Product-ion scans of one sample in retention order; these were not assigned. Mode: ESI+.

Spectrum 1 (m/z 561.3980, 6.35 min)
major [33-100%]:
227.1302, 371.2473, 541.3372, 561.3916
moderate [8-33%]:
171.1003, 189.1100, 227.0903, 267.1596, 372.2437, 397.2245, 415.2267, 416.2387, 541.2760, 542.3416
minor [0-8%]:
97.1059, 125.0963, 127.1144, 149.0584, 171.0609, 201.1520, 228.1374, 245.1395, 261.0761, 265.1373, 398.2188, 417.2411, 559.2995, 559.3457

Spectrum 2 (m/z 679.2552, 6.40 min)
major [33-100%]:
337.1060, 365.1354
moderate [8-33%]:
365.0630, 366.0826, 366.1385, 367.1405, 379.1539, 380.1461, 677.4432
minor [0-8%]:
133.0874, 149.1353, 165.1260, 205.1477, 207.0941, 247.2029, 261.0951, 266.1382, 338.1061, 371.2394, 379.1262, 383.1808, 383.2475, 431.3569, 473.2455, 520.3300, 661.4633, 663.4481, 677.3525

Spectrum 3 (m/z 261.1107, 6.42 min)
major [33-100%]:
261.1109
moderate [8-33%]:
137.1298
minor [0-8%]:
100.0789, 123.1123, 147.1244, 151.1129, 186.0269, 225.1548

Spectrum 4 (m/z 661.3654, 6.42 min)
major [33-100%]:
365.1342
moderate [8-33%]:
366.1366
minor [0-8%]:
89.0597, 177.1162, 319.2214, 365.0617, 365.2411, 366.0927, 367.1433, 658.5206, 659.5109

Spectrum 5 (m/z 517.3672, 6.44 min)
major [33-100%]:
517.3716
moderate [8-33%]:
111.1140, 133.0859, 221.1451, 227.1245, 233.0779, 293.2163, 498.3530, 515.3330
minor [0-8%]:
102.0703, 113.1274, 134.0911, 223.1244, 292.1387, 318.1666, 359.2050, 371.2038, 371.2278, 388.2174, 443.3177, 472.3318, 479.3487, 481.3515, 486.3339, 496.4074, 497.2600, 497.3458, 515.1920

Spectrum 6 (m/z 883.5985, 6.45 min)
major [33-100%]:
883.5950
minor [0-8%]:
98.1008, 117.0946, 133.0818, 149.1325, 171.0900, 177.1118, 219.1143, 227.1266, 351.2119, 352.2620, 361.9862, 401.3364, 423.1775, 467.3008, 478.3670, 479.2532, 495.3046, 583.3128, 807.5048, 827.4988, 827.5810, 879.5779, 880.6058, 880.6605, 881.4370, 881.5718, 881.6040

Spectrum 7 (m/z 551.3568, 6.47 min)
major [33-100%]:
89.0621, 551.3521
moderate [8-33%]:
113.1351, 133.0803, 177.1133, 183.2081, 265.1513, 316.2958, 534.3627, 535.3180, 549.3380
minor [0-8%]:
83.0902, 97.0998, 121.0614, 127.0818, 163.0859, 227.1297, 235.1584, 243.1709, 259.1223, 285.1888, 291.2411, 339.1064, 363.2471, 365.1382, 365.2200, 409.2227, 465.2191

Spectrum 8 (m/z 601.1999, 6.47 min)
major [33-100%]:
365.1370, 601.1974
moderate [8-33%]:
109.1007, 118.0625, 125.1351, 127.0358, 133.0832, 134.0941, 167.1128, 177.1163, 182.0761, 183.2124, 203.0911, 251.0536, 261.0970, 261.2141, 277.0930, 296.2301, 327.1560, 349.2624, 353.2012, 381.0654, 407.2781, 411.3350, 581.3488, 598.3666, 599.3077, 599.3566

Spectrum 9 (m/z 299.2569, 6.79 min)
major [33-100%]:
95.0856, 97.1024, 245.2249, 263.2359, 281.2468, 299.2543
moderate [8-33%]:
83.0882, 99.0824, 109.1032, 111.1177, 125.1341, 139.1536, 163.1463, 165.1310, 165.1659, 171.1380, 173.1192, 175.1473, 179.1700, 179.1893, 191.1779, 193.1562, 199.1698, 211.1696, 221.2304, 225.1823, 246.2339, 264.2439

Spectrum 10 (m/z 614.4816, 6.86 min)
major [33-100%]:
614.4738
moderate [8-33%]:
133.0870, 177.1148, 183.2077, 553.4278, 597.4217, 597.4591
minor [0-8%]:
89.0574, 127.1278, 133.0577, 155.1304, 177.0849, 197.1982, 241.2631, 271.2653, 283.1819, 315.1089, 316.2511, 317.1906, 415.2430, 415.2733, 427.2288, 455.3205, 471.2318, 553.3038, 598.4454, 611.4109, 612.4868

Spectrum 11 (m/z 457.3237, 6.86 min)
major [33-100%]:
123.1122, 155.0865, 229.1777, 271.1739, 322.1884, 374.2186, 438.3584, 439.3522, 455.2799, 455.3404, 455.3923
moderate [8-33%]:
82.0791, 95.0902, 147.0770, 155.1348, 164.1182, 179.1029, 181.1055, 187.1143, 203.1737, 215.1242, 275.1604, 284.1743, 284.2801, 399.2969, 399.3243, 423.3681, 438.3238

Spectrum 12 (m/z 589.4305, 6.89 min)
major [33-100%]:
589.4259
minor [0-8%]:
142.0478, 161.1369, 163.0733, 197.1207, 245.2277, 249.2019, 259.0459, 261.1128, 261.2217, 262.9966, 267.0332, 277.0972, 277.2285, 287.1902, 302.2193, 306.1550, 318.1677, 338.0898, 341.1973, 371.2274, 409.3163, 409.3471, 485.2696, 569.4090, 572.3874, 587.4165, 587.4943

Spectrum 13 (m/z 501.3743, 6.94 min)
major [33-100%]:
501.3732
minor [0-8%]:
111.0812, 117.0851, 179.1051, 213.1103, 219.1290, 224.1679, 227.1652, 233.1768, 261.1058, 279.1929, 286.7230, 299.1725, 301.1316, 352.2519, 356.2024, 357.1944, 385.2106, 389.2633, 443.2901, 445.2630, 457.3367, 465.3301, 483.3127, 486.3220, 498.3601, 499.1753, 499.3021

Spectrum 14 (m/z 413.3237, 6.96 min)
major [33-100%]:
413.3189
minor [0-8%]:
97.0410, 107.0734, 121.0641, 123.1204, 177.0985, 180.0862, 193.0427, 199.1540, 203.1883, 239.2267, 242.1919, 255.2215, 265.1900, 265.2464, 285.1496, 289.0743, 295.1827, 313.2046, 368.2179, 389.0952, 395.3665, 397.2758, 397.3610, 411.1382, 411.3173, 411.3630, 411.7290

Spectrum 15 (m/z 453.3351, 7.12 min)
major [33-100%]:
451.2676
moderate [8-33%]:
205.1570, 435.3679
minor [0-8%]:
95.0443, 121.0873, 134.0719, 139.1483, 161.1244, 163.1140, 173.0945, 175.1049, 181.1257, 208.1771, 229.1590, 231.1657, 249.2131, 259.2105, 289.2559, 293.0016, 293.2114, 293.2717, 397.2941, 425.3373, 426.3469, 435.1336, 436.3590, 437.3801, 451.3440

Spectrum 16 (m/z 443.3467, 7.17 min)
major [33-100%]:
443.3481
minor [0-8%]:
107.0877, 150.0538, 155.0613, 173.0781, 173.0938, 175.1024, 185.1527, 211.1425, 223.1422, 227.1748, 233.0769, 247.1143, 251.1752, 285.1810, 307.2625, 315.0833, 325.2799, 367.3047, 389.1624, 389.3052, 395.3617, 398.3104, 411.3528, 423.3246, 425.3774, 426.4108, 441.2961

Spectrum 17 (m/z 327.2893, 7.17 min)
major [33-100%]:
325.2744, 327.2891
moderate [8-33%]:
95.0852, 111.1090, 112.0844, 161.0970, 161.1300, 167.1353, 169.1180, 171.0782, 177.1131, 189.1600, 191.1567, 213.1665, 226.1816, 239.2041, 263.2637, 263.3012, 281.2979, 291.1439, 291.2600, 307.2447, 308.2586, 309.2732, 310.2777, 325.1428, 325.1943, 325.2381

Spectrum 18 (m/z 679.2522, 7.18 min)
major [33-100%]:
337.1048, 365.1344
moderate [8-33%]:
338.1082, 365.0735, 366.1316, 677.4835
minor [0-8%]:
163.0611, 173.0670, 181.1569, 243.0999, 247.1867, 261.1085, 295.2290, 308.1912, 318.2511, 331.0978, 337.0408, 350.2779, 363.1672, 363.2738, 365.0339, 368.1450, 369.2851, 380.2125, 419.1889, 469.3056, 676.4822, 677.3931

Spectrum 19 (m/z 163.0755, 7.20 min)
major [33-100%]:
105.0337

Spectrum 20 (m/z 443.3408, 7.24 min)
major [33-100%]:
106.0524, 126.0520, 163.1028, 171.0990, 173.1284, 188.1776, 191.1682, 201.1021, 202.1151, 211.1450, 213.1576, 241.1508, 259.0345, 279.2244, 285.1799, 289.1644, 291.2572, 301.1784, 301.2161, 354.2844, 379.2819, 381.2841, 393.3525, 407.3035, 423.3215, 427.3375, 428.2362, 441.3041

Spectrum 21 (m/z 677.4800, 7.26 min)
major [33-100%]:
337.1046, 365.1339, 677.4725
moderate [8-33%]:
338.1079, 366.1402
minor [0-8%]:
171.0786, 195.1053, 196.1164, 233.0760, 239.1651, 307.2048, 337.0190, 361.2442, 361.2840, 364.9369, 367.1413, 417.2342, 467.2610, 473.3409, 494.3659, 505.3518, 512.4349, 513.2367, 515.3230, 631.4256, 658.5110, 674.4344, 675.3917

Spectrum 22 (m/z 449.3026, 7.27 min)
major [33-100%]:
250.1451, 433.3294, 447.2701, 447.3039
moderate [8-33%]:
125.0610, 149.0574, 169.0823, 211.0899, 227.1998, 253.1810, 259.1738, 261.1168, 298.2418, 307.1100, 311.2286, 333.2758, 338.2441, 342.0937, 364.1614, 373.2523, 403.2831, 403.3626, 412.3511, 413.0938, 414.1598, 429.3633, 435.3659, 446.2249

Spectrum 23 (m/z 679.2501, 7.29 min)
major [33-100%]:
337.1031, 365.1317
moderate [8-33%]:
338.0977, 366.1358, 514.4071, 677.4256, 677.4713
minor [0-8%]:
94.0561, 125.0902, 158.0785, 182.1883, 185.1430, 221.1289, 227.1650, 245.1206, 291.1581, 335.1394, 336.9760, 337.0338, 367.1462, 451.2832, 513.4002, 515.4086, 516.4144, 623.4111, 676.3861, 676.5060, 677.3555

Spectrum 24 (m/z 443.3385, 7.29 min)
major [33-100%]:
443.3346
moderate [8-33%]:
197.1413, 233.0807, 259.0365, 261.1509, 287.1892, 379.2998, 381.3558, 409.3163, 409.3524, 427.3457, 441.3082
minor [0-8%]:
95.0498, 141.0557, 163.1160, 177.1610, 187.1449, 213.1320, 221.2225, 229.1320, 243.1561, 249.2579, 324.2866, 385.3484, 425.3232, 427.2795, 428.3531, 441.3579

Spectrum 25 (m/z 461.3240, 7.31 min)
major [33-100%]:
461.3260
moderate [8-33%]:
422.3493, 423.3502, 441.3596, 442.3382, 459.3456
minor [0-8%]:
99.0897, 173.1339, 178.1645, 182.1090, 201.1581, 203.1428, 205.1908, 211.1368, 213.1437, 215.1496, 226.1687, 247.2280, 281.1926, 283.1747, 385.3051, 422.2812, 425.3527, 428.3778, 440.2958, 440.3623, 445.3282, 459.3787

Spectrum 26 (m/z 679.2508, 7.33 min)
major [33-100%]:
337.1056, 365.1367
moderate [8-33%]:
338.1039, 366.1424
minor [0-8%]:
91.0562, 99.0840, 173.1008, 175.1444, 225.1213, 227.1336, 255.1608, 263.1542, 289.1450, 294.1854, 321.2121, 335.1874, 365.0248, 365.1985, 367.1321, 423.2862, 514.4420, 519.3319, 584.4239, 675.6257, 676.4418, 677.2231, 677.4171, 677.4821

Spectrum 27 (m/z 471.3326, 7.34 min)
major [33-100%]:
175.1522, 261.1115, 409.3436, 469.3278, 469.3705
moderate [8-33%]:
98.0703, 105.0251, 143.1042, 153.0870, 161.1279, 163.1139, 175.0307, 183.0964, 189.1124, 203.1783, 213.1139, 222.2186, 234.0954, 235.0803, 269.0637, 300.2461, 313.2584, 319.2616, 411.3293, 427.3280, 427.3639, 433.2528, 453.3464

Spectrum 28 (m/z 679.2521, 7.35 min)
major [33-100%]:
337.1024, 365.1384
moderate [8-33%]:
338.1107, 366.1390
minor [0-8%]:
105.0396, 163.0736, 163.1043, 170.0751, 213.1057, 243.1101, 291.1692, 316.1374, 330.2172, 340.2884, 364.8861, 365.0280, 367.1430, 397.2968, 404.2215, 449.3052, 451.3510, 484.3976, 513.4223, 574.9524, 677.4111, 677.4868

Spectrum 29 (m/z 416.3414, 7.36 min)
major [33-100%]:
106.0509, 414.3104
moderate [8-33%]:
123.1139, 133.0596, 159.1192, 188.1079, 203.1319, 210.9728, 213.1615, 233.1372, 237.1821, 247.1738, 261.1189, 261.2656, 273.1909, 294.1949, 314.2923, 350.2932, 377.2915, 381.2244, 381.3196, 397.2701, 397.3596, 400.3320, 400.3840, 413.3304, 414.2691, 414.3506

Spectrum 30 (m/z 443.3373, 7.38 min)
major [33-100%]:
443.3343
moderate [8-33%]:
137.1188, 163.1508, 166.1771, 171.0823, 173.0682, 231.0353, 235.2453, 287.2000, 299.2195, 309.2763, 337.2878, 408.3496, 423.3535, 424.3754, 425.2826, 425.3406, 426.3653, 427.3450, 441.2309, 441.2968, 441.3407
minor [0-8%]:
95.0902, 125.1380, 161.1124, 221.1722, 233.0873, 416.3842

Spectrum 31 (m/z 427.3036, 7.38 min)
major [33-100%]:
427.3092
moderate [8-33%]:
176.1225, 189.1636, 205.1088, 287.2043, 289.2037, 301.1303, 389.3374, 408.3151, 425.3399
minor [0-8%]:
95.0457, 109.1004, 157.0901, 181.1859, 203.1107, 203.1750, 221.1311, 243.1011, 271.1829, 287.2390, 289.2368, 297.2563, 299.2296, 328.2175, 329.1932, 329.2459, 367.3001, 412.3813

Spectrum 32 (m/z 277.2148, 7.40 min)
major [33-100%]:
277.2118
moderate [8-33%]:
105.0695, 147.0404, 165.0542, 192.0840, 215.0826, 221.1099, 236.9698, 260.1676

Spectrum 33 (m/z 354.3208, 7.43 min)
major [33-100%]:
110.0983, 123.0766, 131.0894, 137.0942, 184.0747, 187.1083, 207.1796, 207.2132, 229.1592, 265.2689, 277.1968, 313.2955, 331.3045, 332.2995, 335.2881, 351.3142
moderate [8-33%]:
121.0681, 149.1044, 193.1623, 196.1369, 228.1533, 240.0670, 241.2297, 285.0500, 295.2734, 297.2455, 337.2222, 337.2840

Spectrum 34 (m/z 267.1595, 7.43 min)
major [33-100%]:
97.1004, 142.0923, 146.0568, 249.2119, 250.1315

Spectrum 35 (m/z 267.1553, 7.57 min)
major [33-100%]:
267.1534
moderate [8-33%]:
145.0991, 250.1125

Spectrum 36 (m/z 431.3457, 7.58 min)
major [33-100%]:
429.3385, 429.3721
moderate [8-33%]:
95.0775, 121.1051, 160.1292, 173.1327, 174.1388, 175.1077, 185.1351, 193.1262, 197.1127, 198.0201, 213.1766, 215.1248, 231.1792, 231.2135, 245.1846, 252.2033, 257.1853, 271.1874, 283.2144, 374.3100, 393.3523, 394.3694, 395.3551, 411.3669, 413.3437, 414.3472

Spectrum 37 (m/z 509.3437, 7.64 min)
major [33-100%]:
509.3385
moderate [8-33%]:
453.3294, 507.3407
minor [0-8%]:
109.1277, 117.0904, 133.1065, 173.1228, 178.1196, 179.1004, 203.1303, 209.0998, 211.1355, 213.1579, 236.1323, 239.2355, 253.1063, 257.1908, 261.2058, 275.2557, 283.1607, 300.2773, 350.7177, 425.3494, 466.1168, 493.3827, 506.3557, 507.2606, 507.4129

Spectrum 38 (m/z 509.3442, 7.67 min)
major [33-100%]:
509.3428
moderate [8-33%]:
361.2482, 492.3457, 493.3547, 507.3228
minor [0-8%]:
143.0704, 157.0775, 175.1169, 201.0431, 203.1667, 204.1076, 206.1119, 211.1603, 233.1065, 237.2180, 263.1599, 289.1471, 299.2811, 327.1962, 343.3503, 369.3075, 373.1334, 381.9137, 395.2639, 445.3245, 468.2381, 474.3716, 491.3243

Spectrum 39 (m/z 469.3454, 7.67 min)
major [33-100%]:
95.0750, 95.0882, 99.0836, 111.0462, 111.0786, 114.1020, 123.1165, 157.0831, 163.1186, 170.0842, 175.0945, 177.1250, 192.1797, 201.0487, 203.1521, 213.0646, 213.1171, 231.1304, 253.1339, 294.2921, 323.2397, 369.2282, 425.3041, 451.3264, 453.3338, 454.3220, 467.2275, 467.3070

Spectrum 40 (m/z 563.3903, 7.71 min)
major [33-100%]:
165.0927, 207.1366, 249.1468, 267.1508, 298.1398, 411.3650
moderate [8-33%]:
124.0481, 165.0543, 166.0977, 177.1165, 205.0978, 207.1035, 208.1404, 209.1324, 211.1267, 228.1710, 235.1191, 251.1140, 265.1347, 266.1512, 268.1269, 281.1268, 299.1128, 363.1786, 411.2973, 412.3667, 561.3296, 561.4140

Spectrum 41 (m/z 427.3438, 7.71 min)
major [33-100%]:
427.3404
moderate [8-33%]:
411.3611
minor [0-8%]:
95.0522, 125.0978, 135.1198, 145.9368, 149.0672, 175.1334, 176.1561, 195.0691, 204.1815, 207.0864, 233.1594, 241.1620, 261.2027, 267.2012, 269.1904, 289.2653, 301.2202, 341.3191, 383.3217, 389.3156, 393.3123, 407.3575, 409.3279, 410.3732, 425.3301, 425.3595

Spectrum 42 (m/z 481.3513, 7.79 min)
major [33-100%]:
481.3442
moderate [8-33%]:
93.0686, 97.1024, 102.1021, 111.1157, 123.0671, 123.0858, 125.0969, 143.1056, 181.1184, 185.0731, 202.1384, 227.1316, 331.1707, 337.2567, 347.2996, 385.2430, 420.3271, 421.3012, 438.3017, 441.3402, 442.3600, 449.2771, 461.4056, 465.3799, 479.2950, 479.3314, 479.8425

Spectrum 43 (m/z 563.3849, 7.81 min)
major [33-100%]:
207.1311, 251.1173, 298.1305, 483.3659, 563.3887
moderate [8-33%]:
150.1433, 171.0986, 207.0880, 208.0811, 208.1303, 219.2271, 227.1261, 236.1331, 249.1184, 249.1518, 267.1054, 267.1614, 283.2597, 299.1288, 301.1891, 309.2764, 319.2227, 384.3169, 399.3073, 543.3488, 560.3499, 561.2555, 561.3533

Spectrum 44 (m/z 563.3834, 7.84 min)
major [33-100%]:
207.1020, 207.1358, 267.1652, 298.1407, 411.3636, 563.3915
moderate [8-33%]:
165.0898, 208.1422, 236.1405, 249.1465, 251.1217, 252.1308, 267.0511, 267.1023, 267.1419, 281.1357, 283.2497, 299.1136, 311.2019, 325.2019, 392.3178, 561.3441, 561.3914
minor [0-8%]:
265.2522, 299.1432, 379.2729, 408.2019, 409.2637

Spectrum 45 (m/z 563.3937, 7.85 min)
major [33-100%]:
207.1012, 207.1323, 208.1448, 233.1128, 251.1225, 267.1556, 298.1384, 411.3671, 412.3474, 561.3818, 563.3880
moderate [8-33%]:
174.1344, 177.0897, 199.1543, 207.0705, 247.2543, 249.0851, 250.1850, 265.2559, 279.2310, 285.2554, 291.1620, 305.0921, 321.1970, 321.2946, 377.3242, 550.3461, 561.3109

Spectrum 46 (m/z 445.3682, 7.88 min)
major [33-100%]:
443.3510, 445.3617
moderate [8-33%]:
91.0613, 95.0460, 107.0776, 176.1299, 189.1685, 191.1886, 192.1121, 198.1334, 205.1120, 213.1273, 213.1589, 218.1033, 221.1682, 233.2281, 236.1627, 237.1463, 255.1610, 260.2344, 261.1059, 341.3179, 343.3209, 385.3373, 389.1551, 425.3351, 427.3635, 443.2722

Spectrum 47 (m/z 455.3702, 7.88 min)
major [33-100%]:
202.1505, 240.1792, 337.2463, 439.3432, 453.3400
moderate [8-33%]:
137.0542, 143.0998, 154.1137, 173.1053, 175.1137, 179.1516, 209.0520, 229.1336, 233.1661, 255.2009, 274.1888, 283.2232, 285.2140, 300.2607, 311.2520, 371.2888, 408.3296, 413.2711, 421.3150, 430.0006, 436.3325, 437.3128, 439.3855

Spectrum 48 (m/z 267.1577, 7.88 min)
major [33-100%]:
249.1354, 265.2584

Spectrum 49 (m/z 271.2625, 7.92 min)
major [33-100%]:
271.2598
moderate [8-33%]:
96.0799, 99.0750, 117.0967, 131.0984, 145.1205, 159.1374, 187.1691, 197.1839, 201.1898, 202.1994, 205.1797, 211.1085, 255.1441
minor [0-8%]:
149.1273

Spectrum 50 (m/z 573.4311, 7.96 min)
major [33-100%]:
573.4278
moderate [8-33%]:
203.1302, 251.2278, 337.1039, 365.1436, 455.3206, 456.3594
minor [0-8%]:
136.0556, 145.0988, 189.1142, 191.1768, 209.1165, 219.2062, 250.2735, 251.1760, 261.0864, 261.1160, 262.0254, 267.2120, 295.2216, 365.1169, 365.3151, 377.2250, 429.3037, 455.3528, 456.3299, 570.4625, 571.2983

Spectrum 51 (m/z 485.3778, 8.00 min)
major [33-100%]:
485.3788
minor [0-8%]:
81.0671, 85.1062, 193.1145, 209.1108, 231.2107, 234.1683, 283.1807, 291.1403, 298.2932, 313.2616, 315.1847, 335.3149, 340.2906, 409.2827, 425.3488, 433.1806, 445.3024, 453.3367, 465.2832, 465.3524, 467.3707, 469.3036, 482.0067, 482.4143, 483.2575, 483.3217, 483.3502

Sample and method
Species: Homo sapiens
MS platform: maXis
Run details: material: skin swab; method: reverse phase C18, positive ESI, maXis II; clinical group: deceased; extract: 80% methanol; treatment: decomposition of donor body outdoors
Dataset: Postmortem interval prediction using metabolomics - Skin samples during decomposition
